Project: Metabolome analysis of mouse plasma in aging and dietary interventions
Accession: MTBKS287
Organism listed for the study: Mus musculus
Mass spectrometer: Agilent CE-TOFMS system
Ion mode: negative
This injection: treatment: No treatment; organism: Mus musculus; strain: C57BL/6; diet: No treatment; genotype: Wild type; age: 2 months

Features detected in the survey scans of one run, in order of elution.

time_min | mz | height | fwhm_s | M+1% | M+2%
6.07 | 121.791 | 1.6e3 | 8 | - | -
6.08 | 77.996 | 4.7e3 | 168 | - | -
6.08 | 152.063 | 2.3e3 | 39 | - | -
6.08 | 118.533 | 1.7e3 | 4 | - | -
6.09 | 121.611 | 1.5e3 | 5 | - | -
6.09 | 682.024 | 1.5e3 | 36 | - | -
6.11 | 58.883 | 4.0e3 | 6 | - | -
6.11 | 61.600 | 1.5e3 | 10 | - | -
6.14 | 58.971 | 4.3e3 | 5 | - | -
6.14 | 94.991 | 1.6e3 | 20 | - | -
6.15 | 60.166 | 7.1e3 | 25 | - | -
6.15 | 118.932 | 1.9e3 | 9 | - | -
6.15 | 118.710 | 1.7e3 | 4 | - | -
6.15 | 61.773 | 1.5e3 | 3 | - | -
6.17 | 61.176 | 2.3e3 | 6 | - | -
6.18 | 58.518 | 2.5e3 | 7 | - | -
6.18 | 118.457 | 1.9e3 | 5 | - | -
6.20 | 119.988 | 6.1e3 | 12 | - | -
6.21 | 61.463 | 1.8e3 | 5 | - | -
6.21 | 61.637 | 1.6e3 | 5 | - | -
6.22 | 120.849 | 2.8e3 | 5 | - | -
6.24 | 60.143 | 7.4e3 | 7 | - | -
6.24 | 92.190 | 4.8e3 | 12 | - | -
6.24 | 60.441 | 4.4e3 | 8 | - | -
6.24 | 123.993 | 1.9e3 | 29 | - | -
6.24 | 118.577 | 1.7e3 | 8 | - | -
6.24 | 61.568 | 1.6e3 | 6 | - | -
6.24 | 61.906 | 1.5e3 | 5 | - | -
6.25 | 92.218 | 4.3e3 | 8 | - | -
6.25 | 91.036 | 2.9e3 | 5 | - | -
6.25 | 58.493 | 2.2e3 | 7 | - | -
6.25 | 106.021 | 2.2e3 | 21 | - | -
6.25 | 118.154 | 1.9e3 | 5 | - | -
6.25 | 66.000 | 1.5e3 | 21 | - | -
6.26 | 59.922 | 8.0e3 | 5 | - | -
6.26 | 120.612 | 3.3e3 | 12 | - | -
6.26 | 118.059 | 1.8e3 | 6 | - | -
6.26 | 77.022 | 1.5e3 | 9 | - | -
6.27 | 60.790 | 2.9e3 | 7 | - | -
6.27 | 60.954 | 2.4e3 | 13 | - | -
6.28 | 120.964 | 2.3e3 | 5 | - | -
6.28 | 121.445 | 1.8e3 | 4 | - | -
6.29 | 60.148 | 7.4e3 | 4 | - | -
6.29 | 60.328 | 5.2e3 | 5 | - | -
6.29 | 152.059 | 2.3e3 | 11 | - | -
6.29 | 61.545 | 1.7e3 | 13 | - | -
6.30 | 61.572 | 1.7e3 | 7 | - | -
6.31 | 120.996 | 2.3e3 | 11 | - | -
6.31 | 61.244 | 2.1e3 | 8 | - | -
6.31 | 106.025 | 1.8e3 | 12 | - | -
6.31 | 61.500 | 1.7e3 | 8 | - | -
6.31 | 92.671 | 1.4e3 | 7 | - | -
6.33 | 118.255 | 1.9e3 | 5 | - | -
6.33 | 61.472 | 1.9e3 | 7 | - | -
6.34 | 61.801 | 1.4e3 | 5 | - | -
6.35 | 121.656 | 1.5e3 | 5 | - | -
6.35 | 682.021 | 1.4e3 | 5 | - | -
6.37 | 60.206 | 6.0e3 | 6 | - | -
6.37 | 120.433 | 4.2e3 | 5 | - | -
6.38 | 94.018 | 4.4e3 | 7 | - | -
6.38 | 118.261 | 1.9e3 | 5 | - | -
6.38 | 118.717 | 1.8e3 | 5 | - | -
6.39 | 92.335 | 3.3e3 | 5 | - | -
6.40 | 60.342 | 4.9e3 | 7 | - | -
6.43 | 61.112 | 2.7e3 | 6 | - | -
6.43 | 121.438 | 1.9e3 | 7 | - | -
6.44 | 92.615 | 1.5e3 | 7 | - | -
6.45 | 60.184 | 6.6e3 | 23 | - | -
6.45 | 118.501 | 1.8e3 | 5 | - | -
6.46 | 120.689 | 3.0e3 | 8 | - | -
6.46 | 194.988 | 2.8e3 | 28 | - | -
6.46 | 144.996 | 2.3e3 | 77 | - | -
6.46 | 118.971 | 1.7e3 | 7 | - | -
6.47 | 92.190 | 4.8e3 | 11 | - | -
6.47 | 122.041 | 2.6e3 | 5 | - | -
6.47 | 120.913 | 2.5e3 | 7 | - | -
6.47 | 61.340 | 2.1e3 | 13 | - | -
6.47 | 121.400 | 1.9e3 | 9 | - | -
6.47 | 61.700 | 1.6e3 | 7 | - | -
6.47 | 61.773 | 1.5e3 | 7 | - | -
6.48 | 118.223 | 2.0e3 | 5 | - | -
6.48 | 61.874 | 1.3e3 | 9 | - | -
6.49 | 60.450 | 4.5e3 | 6 | - | -
6.49 | 118.894 | 1.5e3 | 7 | - | -
6.51 | 60.129 | 8.3e3 | 3 | - | -
6.51 | 118.400 | 2.0e3 | 7 | - | -
6.53 | 682.029 | 1.6e3 | 19 | - | -
6.53 | 121.829 | 1.4e3 | 15 | - | -
6.54 | 106.025 | 2.1e3 | 10 | - | -
6.55 | 60.745 | 3.0e3 | 6 | - | -
6.55 | 124.040 | 2.5e3 | 7 | - | -
6.55 | 118.431 | 1.8e3 | 7 | - | -
6.56 | 294.981 | 2.1e3 | 181 | - | -
6.56 | 118.564 | 1.8e3 | 5 | - | -
6.57 | 60.184 | 7.2e3 | 21 | - | -
6.57 | 60.840 | 2.7e3 | 5 | - | -
6.57 | 121.380 | 2.0e3 | 3 | - | -
6.57 | 121.727 | 1.4e3 | 7 | - | -
6.59 | 123.989 | 2.2e3 | 10 | - | -
6.59 | 61.445 | 1.9e3 | 5 | - | -
6.60 | 121.509 | 1.7e3 | 4 | - | -
6.61 | 118.723 | 1.6e3 | 4 | - | -
6.63 | 62.061 | 1.5e3 | 5 | - | -
6.64 | 61.500 | 1.8e3 | 7 | - | -
6.64 | 118.780 | 1.7e3 | 4 | - | -
6.66 | 123.993 | 1.8e3 | 13 | - | -
6.68 | 106.025 | 1.9e3 | 5 | - | -
6.68 | 682.030 | 1.6e3 | 4 | - | -
6.69 | 119.936 | 6.6e3 | 6 | - | -
6.69 | 60.872 | 2.7e3 | 10 | - | -
6.71 | 60.324 | 5.4e3 | 9 | - | -
6.71 | 120.549 | 3.6e3 | 7 | - | -
6.71 | 60.713 | 3.2e3 | 4 | - | -
6.73 | 120.306 | 5.1e3 | 4 | - | -
6.73 | 61.399 | 2.0e3 | 5 | - | -
6.74 | 61.326 | 2.1e3 | 5 | - | -
6.74 | 62.066 | 1.4e3 | 5 | - | -
6.77 | 58.856 | 4.2e3 | 7 | - | -
6.77 | 121.143 | 2.9e3 | 9 | - | -
6.77 | 60.854 | 2.8e3 | 10 | - | -
6.78 | 121.483 | 1.8e3 | 8 | - | -
6.78 | 682.022 | 1.6e3 | 9 | - | -
6.79 | 60.623 | 3.7e3 | 4 | - | -
6.79 | 77.023 | 1.7e3 | 7 | - | -
6.79 | 121.662 | 1.6e3 | 5 | - | -
6.80 | 60.166 | 6.8e3 | 11 | - | -
6.80 | 58.941 | 4.5e3 | 8 | - | -
6.80 | 120.434 | 4.3e3 | 6 | - | -
6.81 | 121.342 | 2.0e3 | 5 | - | -
6.84 | 60.749 | 3.0e3 | 5 | - | -
6.84 | 106.025 | 2.0e3 | 26 | - | -
6.85 | 120.173 | 7.1e3 | 5 | - | -
6.85 | 61.194 | 2.3e3 | 6 | - | -
6.85 | 123.989 | 1.9e3 | 4 | - | -
6.85 | 65.998 | 1.4e3 | 17 | - | -
6.86 | 122.036 | 2.6e3 | 9 | - | -
6.86 | 61.445 | 1.8e3 | 5 | - | -
6.86 | 94.992 | 1.5e3 | 10 | - | -
6.87 | 61.545 | 1.6e3 | 8 | - | -
6.87 | 62.066 | 1.4e3 | 10 | - | -
6.88 | 92.548 | 1.9e3 | 5 | - | -
6.92 | 121.246 | 2.1e3 | 5 | - | -
6.92 | 121.534 | 1.6e3 | 5 | - | -
6.93 | 120.478 | 3.8e3 | 5 | - | -
6.93 | 121.322 | 2.0e3 | 7 | - | -
6.93 | 121.662 | 1.5e3 | 6 | - | -
6.94 | 60.184 | 6.6e3 | 11 | - | -
6.94 | 92.162 | 6.3e3 | 5 | - | -
6.94 | 92.403 | 2.7e3 | 5 | - | -
6.94 | 121.419 | 1.9e3 | 12 | - | -
6.94 | 118.818 | 1.6e3 | 5 | - | -
6.95 | 120.574 | 3.5e3 | 3 | - | -
6.95 | 61.094 | 2.9e3 | 3 | - | -
6.95 | 120.983 | 2.4e3 | 6 | - | -
6.96 | 58.971 | 4.4e3 | 3 | - | -
6.97 | 60.808 | 2.8e3 | 3 | - | -
6.97 | 152.063 | 2.2e3 | 54 | - | -
6.98 | 106.021 | 1.9e3 | 9 | - | -
6.99 | 61.801 | 1.4e3 | 6 | - | -
6.99 | 92.694 | 1.3e3 | 7 | - | -
7.00 | 72.995 | 1.5e3 | 75 | - | -
7.02 | 120.919 | 2.4e3 | 5 | - | -
7.02 | 118.685 | 1.8e3 | 9 | - | -
7.03 | 121.496 | 1.7e3 | 5 | - | -
7.03 | 682.028 | 1.6e3 | 13 | - | -
7.03 | 92.593 | 1.5e3 | 5 | - | -
7.04 | 120.958 | 2.3e3 | 4 | - | -
7.04 | 118.349 | 1.8e3 | 6 | - | -
7.05 | 118.122 | 2.0e3 | 7 | - | -
7.05 | 123.993 | 1.9e3 | 25 | - | -
7.06 | 94.996 | 1.4e3 | 11 | - | -
7.07 | 134.043 | 2.8e3 | 82 | - | -
7.08 | 682.020 | 1.4e3 | 13 | - | -
7.09 | 344.976 | 1.4e3 | 76 | - | -
7.12 | 120.472 | 4.0e3 | 4 | - | -
7.12 | 60.763 | 3.0e3 | 7 | - | -
7.12 | 60.849 | 2.7e3 | 4 | - | -
7.12 | 118.248 | 2.0e3 | 9 | - | -
7.13 | 194.983 | 2.5e3 | 12 | - | -
7.13 | 61.490 | 1.8e3 | 5 | - | -
7.14 | 92.604 | 1.8e3 | 6 | - | -
7.14 | 89.028 | 1.5e3 | 11 | - | -
7.15 | 61.089 | 3.0e3 | 7 | - | -
7.15 | 60.940 | 2.5e3 | 7 | - | -
7.15 | 120.951 | 2.5e3 | 6 | - | -
7.16 | 164.055 | 1.5e3 | 216 | - | -
7.17 | 60.184 | 6.8e3 | 7 | - | -
7.17 | 118.476 | 1.8e3 | 6 | - | -
7.18 | 118.603 | 1.6e3 | 5 | - | -
7.19 | 194.988 | 2.6e3 | 15 | - | -
7.19 | 124.035 | 2.5e3 | 17 | - | -
7.20 | 117.984 | 1.7e3 | 7 | - | -
7.22 | 682.029 | 1.5e3 | 16 | - | -
7.23 | 61.627 | 1.6e3 | 17 | - | -
7.23 | 61.792 | 1.4e3 | 7 | - | -
7.24 | 120.574 | 3.4e3 | 6 | - | -
7.24 | 134.047 | 2.4e3 | 9 | - | -
7.24 | 91.036 | 2.1e3 | 6 | - | -
7.24 | 118.927 | 1.8e3 | 6 | - | -
7.25 | 59.949 | 7.1e3 | 5 | - | -
